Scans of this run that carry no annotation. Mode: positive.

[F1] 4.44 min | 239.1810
mz,intensity
112.1127,100
157.1348,43
100.1129,40
83.0869,25
157.1458,10
100.1190,9
113.1160,6
101.1200,5
75.0585,4
75.0543,4
139.0552,3
139.1195,3
84.0882,2
198.0969,2
109.0749,2
158.1369,2
92.0630,2
91.0572,2
154.1899,2
109.0647,2
122.0972,2
123.1043,2
166.1550,2
182.0935,2
79.0592,2
83.0501,1
110.0925,1
122.0230,1

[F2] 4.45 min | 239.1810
mz,intensity
112.1132,100
157.1335,44
100.1113,37
83.0857,20
100.1174,16
157.1407,14
75.0558,6
158.1343,5
123.0852,4
222.1873,3
55.0545,3
113.1126,2
101.1155,2
91.0533,2
81.0712,2
107.0902,2
204.1830,2
105.0749,2
113.1185,1
166.0842,1
161.1156,1
98.1004,1
126.0936,1
147.1234,1
95.0859,1
129.0761,1
140.1073,1
151.0870,1

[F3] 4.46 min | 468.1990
mz,intensity
450.2125,100
432.2033,76
126.0554,42
208.1327,34
451.2186,18
433.2061,16
126.0617,13
207.0671,12
451.2357,8
274.0775,5
110.0973,4
209.1374,4
310.1021,4
108.0413,3
98.0613,3
226.1455,3
142.1343,3
84.0575,3
108.0805,3
332.1228,2
190.1220,2
244.1648,2
109.0387,2
298.1313,2
386.2831,2
277.1169,2
109.0268,2
225.0832,2

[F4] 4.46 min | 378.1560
mz,intensity
296.1068,100
279.0814,52
269.0970,43
166.0716,35
134.0858,29
167.0626,25
152.0524,12
237.1307,12
297.1084,11
217.1693,9
167.0731,9
216.1640,8
280.0910,8
135.0915,7
193.0804,7
152.0596,6
249.1409,6
249.1565,6
223.0965,5
280.0748,5
360.2139,5
237.1211,5
250.1965,5
255.0901,5
253.0751,5
108.0835,4
207.0706,4
361.2472,4

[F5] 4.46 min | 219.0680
mz,intensity
138.0916,100
105.0705,62
117.0696,45
131.0868,45
77.0397,26
91.0546,24
132.0913,24
201.0460,23
115.0568,22
131.0813,22
145.1021,22
133.1084,21
119.0903,21
159.1207,18
141.0720,17
95.0326,16
137.1099,15
201.0573,15
138.1020,15
160.1248,14
121.0936,14
79.0549,13
146.0660,13
79.0588,13
97.0746,12
119.0819,12
144.0940,12
137.1027,12

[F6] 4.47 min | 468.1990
mz,intensity
450.2116,100
432.2019,85
126.0551,51
208.1336,42
451.2159,27
207.0664,18
433.2032,17
226.1498,8
433.2238,5
156.0799,4
450.2937,4
108.0461,4
350.1257,3
209.1394,3
110.0963,3
212.0838,3
111.0643,3
108.0408,2
161.0938,2
172.1314,2
274.0719,2
108.0532,2
414.1951,2
315.1044,2
368.1298,2
209.1314,2
114.0904,2
145.0798,2

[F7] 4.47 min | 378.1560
mz,intensity
296.1097,100
279.0782,31
269.0975,26
167.0646,22
134.0853,18
166.0682,16
297.1102,16
279.0887,13
152.0522,11
363.1601,9
217.1671,8
249.1376,7
281.0881,7
135.0974,7
332.1839,6
152.0612,6
275.1552,6
280.0811,6
166.0786,6
135.0882,5
215.1550,5
221.0736,5
271.1134,5
234.1149,4
237.1233,4
162.0229,4
250.1489,4
319.1636,4

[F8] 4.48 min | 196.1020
mz,intensity
86.0608,100
86.0661,64
96.0488,54
167.0712,27
114.0553,26
115.0566,18
152.0557,18
96.0524,18
141.0706,18
181.0827,18
169.0786,16
133.1041,15
154.0805,14
96.0880,13
72.9396,12
82.9892,12
128.0623,12
83.0876,12
113.9649,12
168.0586,12
168.1373,12
181.0964,12
104.0552,11
107.0455,11
85.9471,10
128.0683,10
109.1031,9
119.0221,9

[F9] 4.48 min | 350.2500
mz,intensity
136.0635,100
83.0658,58
278.2430,52
136.0568,51
100.1153,46
332.2059,46
315.2439,45
135.0818,40
110.0715,39
309.1741,37
123.1176,36
296.2568,36
139.0780,34
332.2333,34
191.1253,33
333.1707,31
278.2627,30
105.0729,29
332.1690,27
314.2817,26
335.1660,26
260.2364,26
187.0846,25
222.0475,24
309.1373,23
120.0791,21
191.1622,20
55.0524,20

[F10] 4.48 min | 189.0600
mz,intensity
128.0608,100
160.0525,96
146.0975,69
107.0511,57
160.0614,55
105.0689,55
117.0681,52
161.0657,51
133.0687,51
115.0566,44
131.0459,41
160.1125,28
174.0657,26
142.0717,26
105.0746,24
132.0563,24
159.0784,23
145.0673,23
121.0664,22
143.0894,22
91.0571,21
146.0855,21
133.1062,20
119.0518,18
152.0607,18
106.0719,18
103.0598,17
146.0660,17

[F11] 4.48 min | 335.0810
mz,intensity
235.1125,100
318.2036,56
317.2253,41
318.1682,41
215.0568,37
188.1447,35
263.1885,33
163.0786,29
289.1864,28
229.1327,26
282.1024,24
318.2303,22
179.0366,21
129.0530,21
155.0463,20
196.1364,20
254.1743,20
130.0613,20
173.0559,19
253.1293,18
114.0922,17
136.0449,17
145.1042,16
150.0934,16
275.1862,16
172.0663,16
112.1223,16
277.0571,16

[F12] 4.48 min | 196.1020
mz,intensity
181.0907,100
86.0591,69
141.0709,21
67.0538,16
69.0739,16
92.0608,16
119.0857,16
169.0862,13
97.0650,12
83.0826,11
168.0807,11
107.0910,10
167.0778,10
115.0528,10
137.0963,10
72.9393,10
95.0844,10
109.0773,10
180.0882,10
160.1175,9
109.9884,9
113.9685,8
145.0896,8
79.0534,8
95.0623,8
109.0621,7
196.1051,7
156.0500,7

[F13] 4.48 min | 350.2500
mz,intensity
136.0606,100
296.2670,72
332.2196,56
350.2478,52
156.0784,39
330.1890,37
260.2362,34
333.2219,32
305.2399,31
150.9903,30
110.0766,27
110.0700,26
333.1326,26
251.1323,24
332.2336,24
135.1158,24
223.1442,23
333.1631,23
100.1124,23
343.7651,22
204.1820,21
277.1785,21
162.0538,21
205.1455,21
333.2052,21
112.1101,21
242.2179,21
250.1771,21

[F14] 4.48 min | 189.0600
mz,intensity
128.0638,100
160.0520,93
131.0507,82
105.0694,48
174.0666,44
127.0524,40
147.0774,32
107.0483,31
145.0744,28
91.0539,28
132.0602,28
146.0750,28
133.0623,27
141.0735,26
121.0697,26
160.0618,24
153.0682,24
144.0625,21
152.0608,19
145.0615,18
103.0541,17
133.0711,17
160.1119,16
144.0511,14
143.0914,13
143.0554,13
115.0491,13
116.0574,13

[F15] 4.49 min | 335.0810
mz,intensity
235.1124,100
215.0516,100
129.0531,91
207.1105,86
129.0470,72
254.0433,65
117.0781,57
235.1225,55
173.0499,55
277.0744,54
154.0586,50
317.1954,49
121.0769,49
275.2055,48
317.1846,47
253.1270,45
276.1646,44
209.0905,43
236.1197,41
168.0592,39
289.1252,38
295.1541,38
290.1956,36
148.0709,34
176.0862,34
143.0162,34
191.0980,34
115.0122,32

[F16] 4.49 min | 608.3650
mz,intensity
133.0862,100
89.0609,36
177.1142,33
608.3706,26
591.3610,18
134.0905,6
265.1679,6
221.1379,6
131.0700,5
309.1917,5
221.1495,4
592.3710,3
399.0863,3
87.0441,2
353.2316,2
592.3526,2
102.0648,2
267.1816,2
562.1552,2
547.3247,1
178.1150,1
219.1276,1
354.2159,1
398.1065,1
157.0908,1
371.2298,1
484.2226,1
509.1639,1

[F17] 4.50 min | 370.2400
mz,intensity
284.2225,100
310.2366,83
184.1346,56
310.2489,39
202.1456,25
266.2115,23
210.1464,20
311.2500,14
166.1237,14
210.1578,13
228.1614,13
285.2288,10
285.2186,8
98.0980,7
182.1558,7
166.1311,7
163.0893,5
185.1354,5
217.1063,4
124.1111,4
203.1358,4
305.1198,4
95.0850,4
195.1378,4
285.2484,4
202.1594,4
180.1786,3
344.1088,3

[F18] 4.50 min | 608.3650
mz,intensity
133.0867,100
89.0595,39
177.1127,33
608.3696,27
591.3593,16
89.0649,14
221.1384,7
265.1634,7
399.0858,7
131.0694,7
175.0958,6
592.3599,4
134.0903,3
87.0454,3
265.1904,2
547.3336,2
355.1813,2
309.1976,2
494.3253,2
459.2847,1
434.2379,1
503.3062,1
490.1220,1
90.0603,1
178.1170,1
90.0711,1
117.0929,1
548.3670,1

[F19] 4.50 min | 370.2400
mz,intensity
284.2221,100
310.2402,98
184.1348,67
202.1449,30
210.1503,25
311.2423,20
228.1564,17
285.2227,15
266.2190,14
166.1233,10
370.2357,9
154.1272,8
184.0780,7
292.2329,7
107.0797,6
83.0920,6
179.1088,6
83.0826,5
253.0822,5
112.1124,5
100.1186,5
97.0659,5
310.2174,5
91.0541,5
166.1314,5
98.0944,4
235.1288,4
268.2292,4

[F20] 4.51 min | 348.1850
mz,intensity
266.1402,100
248.1293,69
220.1404,29
220.1297,22
267.1424,15
267.1775,10
109.1040,9
131.0923,9
159.0842,8
207.1126,8
239.1787,7
331.1968,7
125.1024,7
119.0877,7
114.0894,6
302.2172,6
163.1110,6
135.0824,6
221.1417,6
330.2271,6
331.1760,6
116.0636,6
147.1167,6
330.2057,6
331.2422,5
331.2085,5
249.1273,5
249.1472,5

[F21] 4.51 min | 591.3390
mz,intensity
133.0870,100
89.0584,41
591.3311,39
177.1161,19
89.0639,18
87.0465,9
574.2734,9
574.2922,8
225.1739,7
576.1791,6
267.0791,6
98.1035,6
561.3073,5
221.1377,5
237.0486,5
175.1082,4
307.1248,4
359.2285,4
502.2880,4
551.3355,4
283.1234,4
189.0963,4
573.2496,4
574.3280,4
134.0906,4
358.1331,4
465.1710,4
561.7599,4

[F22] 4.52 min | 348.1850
mz,intensity
266.1392,100
248.1292,44
220.1349,32
257.1994,24
131.0861,17
249.1647,17
266.1576,15
267.1395,14
207.1166,14
267.1847,13
95.0862,13
177.1040,13
119.0939,12
285.2018,12
79.0569,11
255.0640,11
105.0705,11
141.0821,11
267.1631,11
267.1748,10
147.1204,10
183.1117,10
249.1321,9
119.0785,9
211.0432,9
331.2109,9
143.0861,9
93.0692,9

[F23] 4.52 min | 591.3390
mz,intensity
133.0875,100
89.0613,75
177.1132,28
133.0809,26
131.0702,13
573.3715,11
87.0437,9
134.0925,8
299.0574,7
494.2424,7
574.1978,7
156.0906,6
100.1193,6
219.1280,6
399.6804,5
531.0964,5
279.1161,5
573.3015,5
548.3088,5
548.2526,5
183.1057,5
393.0906,5
547.2787,5
556.2153,5
90.0680,5
215.1442,5
252.1743,4
472.2490,4

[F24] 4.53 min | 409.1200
mz,intensity
173.0783,100
321.0929,69
112.1156,26
105.0392,23
373.2415,22
391.1845,22
392.2214,22
111.0797,21
297.0874,19
277.0607,19
155.0826,18
328.1754,18
144.1060,16
347.2398,15
391.2698,15
204.1837,14
366.1383,14
137.0984,14
261.1236,14
121.0314,14
93.0748,13
181.0817,13
206.0986,13
356.1692,13
392.2602,13
367.0531,13
142.0959,13
349.2016,13

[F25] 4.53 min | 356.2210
mz,intensity
114.0927,100
228.1623,15
100.1162,13
191.0379,9
130.0672,8
251.0901,8
96.0777,8
107.0528,8
227.1771,7
257.1268,7
124.0796,6
338.2304,6
193.1252,6
243.1761,6
115.0978,6
213.2005,5
81.0794,5
256.1536,5
325.1562,5
297.1239,5
177.0550,5
193.1428,5
120.0868,5
340.2592,5
123.0802,5
189.0997,5
196.1783,5
285.0745,5

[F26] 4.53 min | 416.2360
mz,intensity
156.1015,100
196.1376,20
74.0266,17
296.2199,10
112.1154,9
169.1293,8
147.0808,7
158.1034,6
358.1720,6
330.1008,6
257.0481,5
356.1119,5
157.1137,5
398.2514,5
336.1651,5
299.0169,5
380.1936,5
232.1040,5
97.0742,5
334.1724,5
160.0931,4
189.0367,4
265.0573,4
157.1035,4
114.0942,4
83.0857,4
135.0859,4
316.1606,4

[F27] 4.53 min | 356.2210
mz,intensity
114.0918,100
123.0435,22
274.1500,19
107.0516,15
100.1120,14
223.0152,13
228.1721,12
130.0692,11
210.1507,11
109.0722,11
196.1704,11
356.2188,11
217.1036,10
257.0932,10
296.2142,9
96.0863,9
123.0771,9
143.0841,9
323.2456,9
320.1779,8
141.1132,8
211.1374,8
62.9808,7
275.0856,7
227.1893,7
257.1285,7
257.0839,7
178.0523,7

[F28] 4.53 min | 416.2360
mz,intensity
156.1030,100
416.2343,29
182.0644,16
296.2258,13
274.0348,9
310.2182,9
74.0306,9
271.1724,9
334.1751,9
249.1643,9
200.0899,8
231.1113,8
157.1059,7
276.0855,7
371.0941,7
322.2103,7
149.0199,7
239.1799,7
214.1378,7
267.1083,7
296.2099,7
290.0619,6
322.0770,6
221.0857,6
189.0687,6
399.2260,6
161.0966,6
155.0725,6

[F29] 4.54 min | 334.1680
mz,intensity
135.0809,100
156.1025,79
188.1076,29
179.1051,27
234.1142,17
161.0998,14
147.0814,13
74.0252,11
206.1208,5
188.1199,5
85.0660,5
157.1073,4
83.0889,4
179.1160,4
121.0279,4
234.1310,3
175.0741,3
277.0776,3
95.0529,3
136.0825,3
215.0495,3
235.1431,3
288.2028,3
235.1166,3
217.0876,2
252.1350,2
107.0490,2
334.1689,2

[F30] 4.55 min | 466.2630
mz,intensity
156.0782,100
110.0707,38
350.2091,33
110.0771,23
466.2563,23
384.2592,14
136.1211,14
390.2287,13
114.0966,12
193.1314,11
351.2002,10
430.2727,10
448.2751,10
412.2781,10
449.2882,9
110.0637,9
304.1997,9
83.0665,8
448.2980,8
431.2713,8
143.0541,8
224.1385,8
130.0294,8
185.1292,7
384.1494,7
432.2147,7
450.1940,7
138.0981,7

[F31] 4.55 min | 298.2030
mz,intensity
229.1017,100
213.0627,73
241.0483,71
121.1125,53
126.1284,53
213.0528,46
112.1102,45
240.1948,43
130.1221,41
212.1752,41
193.0516,33
211.0595,31
123.0844,31
216.0689,30
106.0313,29
97.0746,28
135.0806,28
217.0983,27
166.1349,26
201.0742,26
147.0559,25
193.1030,25
139.1356,24
150.1308,24
140.0780,23
147.1268,22
93.0710,21
149.0508,21

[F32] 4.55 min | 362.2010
mz,intensity
280.1584,100
149.0275,26
207.0658,19
262.1521,12
280.1381,11
281.1615,10
262.1395,9
213.0182,9
120.0861,8
110.0962,8
171.0079,8
149.0212,7
233.1270,7
303.2007,7
114.0904,7
203.0742,7
216.0405,7
97.0673,7
130.0680,7
133.1143,6
93.0659,6
179.1071,6
298.1225,6
234.1466,6
346.1828,6
176.0678,6
192.0170,6
267.1067,6

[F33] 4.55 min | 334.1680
mz,intensity
135.0810,100
156.1027,65
179.1073,35
188.1084,34
234.1157,14
74.0249,9
206.1192,6
161.0993,6
147.0828,5
136.0867,5
107.0507,5
180.1138,5
85.0648,4
157.1055,3
83.0871,3
189.1127,3
182.0822,2
274.1823,2
162.1021,2
252.1236,2
119.0593,2
252.1568,1
217.0928,1
235.1075,1
206.1326,1
216.1093,1
317.1506,1
215.0501,1

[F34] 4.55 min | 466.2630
mz,intensity
110.0726,100
156.0755,98
156.0826,52
350.2131,22
351.2266,8
448.2764,8
430.2621,8
210.1522,8
265.1606,7
304.2151,7
299.7051,7
384.2732,7
413.2578,7
385.2628,7
431.2575,6
171.0919,6
350.1944,6
66.0504,6
207.0686,6
306.0715,6
304.1995,6
377.1647,6
252.2085,6
79.0572,6
223.0631,6
292.1370,6
140.1133,5
185.1258,5

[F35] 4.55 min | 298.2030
mz,intensity
112.1139,100
241.0520,74
112.1075,69
147.0426,53
149.0420,49
238.2276,44
210.1209,42
229.0978,41
170.0956,39
84.0860,37
151.0521,37
141.0832,36
91.0580,35
240.1993,35
126.1367,34
298.1990,33
157.0941,32
281.0468,31
114.1027,31
212.2058,30
213.0575,27
229.1904,27
240.0759,27
93.0714,26
236.0866,26
240.0623,26
119.0892,25
122.1040,25

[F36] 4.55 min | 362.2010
mz,intensity
280.1558,100
207.0656,55
149.0228,53
362.2022,35
149.0296,31
262.1536,30
166.0879,20
166.0781,17
229.0558,17
244.1364,16
207.0744,14
230.0923,13
116.0382,12
262.1414,11
235.1543,11
165.0922,11
209.0494,10
229.0430,10
256.1258,10
120.0827,10
120.0751,9
261.0764,9
123.0835,9
246.1112,9
131.1244,9
181.0629,9
234.1948,8
251.1343,8

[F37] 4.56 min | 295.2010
mz,intensity
114.0550,100
196.1352,87
100.1138,24
86.0627,19
213.1589,18
113.0715,17
195.1478,12
154.1219,8
197.0420,8
277.2228,7
197.1361,7
277.2376,7
168.1388,7
83.0854,6
111.1150,6
152.0679,5
131.0844,5
111.0826,4
209.1378,4
115.0582,4
251.1816,4
196.0780,4
96.0436,3
252.2029,3
213.1734,3
93.0729,3
236.1779,3
214.1538,3

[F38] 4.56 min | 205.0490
mz,intensity
163.0324,100
124.0762,19
203.0663,16
136.0203,15
151.0340,11
164.0383,6
177.0477,4
150.0388,2
164.0598,2
93.0687,1
109.0076,1
121.0696,1
163.0632,1
162.0797,1
164.0255,1
124.0270,1
137.0273,1
149.0258,1

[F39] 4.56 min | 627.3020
mz,intensity
394.2144,100
532.8741,91
609.1974,61
220.1337,60
399.2746,56
567.1864,56
609.1721,55
596.2568,53
383.1993,49
325.2047,44
416.1239,43
566.1628,43
531.1323,42
609.2816,39
254.1485,37
472.2848,35
109.1122,35
515.1180,35
401.2373,34
435.1267,33
350.1686,31
480.2072,30
574.0634,30
606.2729,30
610.3074,29
493.2154,28
483.2362,27
499.0677,27

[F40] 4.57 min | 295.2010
mz,intensity
196.1332,100
114.0549,93
86.0618,20
100.1151,18
113.0732,14
195.1454,12
213.1597,10
195.1562,9
277.2235,8
154.1279,8
100.1087,6
168.1434,5
197.0442,5
197.1424,4
94.0687,3
96.0429,3
115.0577,3
79.0554,3
154.1218,3
123.0818,3
161.0610,2
278.1419,2
71.0477,2
83.0922,2
113.0659,2
150.9905,2
195.0673,2
113.0534,2

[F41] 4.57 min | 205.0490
mz,intensity
163.0329,100
124.0766,49
136.0238,23
203.0602,7
164.0384,6
151.0363,6
203.0733,4
137.0239,4
151.0263,3
135.0138,3
120.0871,2
109.0054,2
186.0360,2
150.0285,2
91.0544,2
186.0515,2
107.0906,2
164.0602,2
162.1011,2
107.0469,2
77.0408,2
97.0686,1
188.0434,1
145.0869,1
119.0824,1
134.0152,1
79.0577,1
133.0681,1

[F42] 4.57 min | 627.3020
mz,intensity
257.0414,100
300.1063,88
275.0490,78
450.0369,67
405.4804,64
311.1262,61
584.2428,60
232.1425,59
270.1927,57
567.2898,51
222.0669,50
232.0728,50
303.1364,48
397.2060,48
387.2264,44
299.1326,42
104.1094,41
552.1552,40
609.3244,40
289.2086,39
523.0342,38
391.0875,37
503.1660,37
565.3588,36
312.1615,35
609.1957,35
610.3939,35
584.2603,34

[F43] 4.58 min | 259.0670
mz,intensity
121.0291,100
93.0336,12
156.0819,10
185.0943,7
122.0366,4
157.0666,3
129.0693,3
169.0637,3
213.0949,3
132.0815,3
130.0653,2
171.0810,2
173.1096,2
172.0913,2
145.0680,2
171.0871,2
172.0834,2
177.1052,2
130.0748,2
65.0384,1
177.0333,1
122.0282,1
123.0438,1
179.0838,1
178.1258,1
195.0794,1
173.0964,1
141.0692,1

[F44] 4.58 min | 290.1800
mz,intensity
190.1236,100
208.1326,52
191.1261,6
162.1293,6
209.1347,5
112.1107,4
191.1164,3
221.1404,3
119.0849,3
106.0700,2
92.0502,2
135.0823,2
149.0983,2
209.1422,2
163.1257,2
187.0820,2
119.0726,2
133.0829,2
136.0602,2
94.0706,2
95.0468,1
273.1943,1
161.0932,1
106.0600,1
232.1081,1
201.0982,1
208.1023,1
90.0569,1

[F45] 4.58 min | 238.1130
mz,intensity
114.0582,100
193.1727,68
138.0531,57
196.1367,45
138.0618,35
110.0621,27
96.0470,24
115.0640,23
221.1652,21
95.0851,18
96.0534,17
121.1081,15
84.0451,13
180.1472,12
95.0618,11
106.0728,11
109.0752,11
116.0303,11
112.0509,10
209.1063,10
55.0554,9
156.0779,9
111.0396,9
111.0487,8
108.0822,8
115.0517,8
164.1074,8
106.0670,8

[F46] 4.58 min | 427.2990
mz,intensity
210.1504,100
266.2119,50
283.2392,39
228.1619,26
265.2316,24
300.2663,21
227.1756,18
166.1245,15
211.1520,14
100.1117,14
392.2991,14
209.1635,13
410.3144,12
249.1847,12
301.2741,9
244.2042,7
284.2385,7
128.0688,7
393.2869,7
410.2376,6
128.0451,6
410.2973,5
267.2155,5
225.1580,5
286.1618,5
182.1575,4
410.2670,4
302.1343,4

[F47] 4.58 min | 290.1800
mz,intensity
190.1225,100
208.1342,55
191.1250,10
209.1343,6
191.1376,4
207.0867,4
272.2115,3
164.1029,3
162.1215,3
91.0558,3
106.0645,3
83.0926,3
132.0797,3
106.0710,2
189.1568,2
92.0574,2
272.1702,2
162.1283,2
116.0644,2
244.9578,2
133.0575,2
188.0701,2
255.0985,2
120.0769,2
137.0480,2
273.2018,2
100.1100,2
247.1289,2

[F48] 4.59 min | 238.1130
mz,intensity
114.0554,100
138.0587,61
110.0621,41
193.1686,36
196.1396,34
196.1257,28
96.0443,20
138.0487,15
123.0878,15
221.1676,15
156.0912,14
141.0766,13
98.0641,12
79.0583,11
183.0853,11
197.1374,11
210.0892,10
221.0778,10
183.1191,10
139.0570,9
115.0626,8
84.0453,8
122.0815,8
178.1279,8
105.0689,8
86.0577,7
182.0624,7
124.0976,7

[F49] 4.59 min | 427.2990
mz,intensity
210.1508,100
266.2163,58
266.2071,34
265.2264,29
283.2395,29
166.1254,25
300.2690,23
227.1742,21
228.1589,21
410.3000,19
249.2078,12
392.2940,11
393.2923,10
265.2399,10
100.1187,10
410.3195,10
138.1247,10
244.1984,9
182.1591,9
121.1017,8
184.1318,7
267.2277,7
267.2164,7
178.0915,7
392.3116,7
190.1217,7
114.0915,7
300.2521,6

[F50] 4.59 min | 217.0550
mz,intensity
171.0817,100
128.0610,42
161.0958,39
161.0586,21
107.0508,21
160.0519,21
133.0651,18
157.0628,14
174.0666,13
153.0728,11
147.0815,11
152.0619,10
131.0497,10
146.0725,9
127.0574,9
91.0567,9
189.0896,9
105.0705,9
133.1035,8
172.0846,8
115.0572,8
127.0515,8
158.0775,8
132.0600,7
159.0786,7
145.0650,6
158.0665,6
117.0694,5

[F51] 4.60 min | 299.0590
mz,intensity
121.0309,100
114.0899,27
218.1329,21
213.0983,17
282.1670,16
158.1588,14
228.1449,13
299.0575,13
199.1126,12
132.0718,12
110.0626,12
158.1014,11
112.1176,10
281.0512,10
125.0728,10
105.0733,9
214.2472,9
141.0756,9
119.0919,9
156.1027,9
189.0840,8
281.0421,8
213.0885,8
217.0916,8
125.0966,8
148.0498,8
200.1110,8
112.0454,7

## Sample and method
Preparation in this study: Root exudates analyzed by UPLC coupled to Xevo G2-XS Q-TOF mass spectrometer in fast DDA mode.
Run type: pooled QC
Dataset: CoverCrop RootExudates LCMS/MS DDA
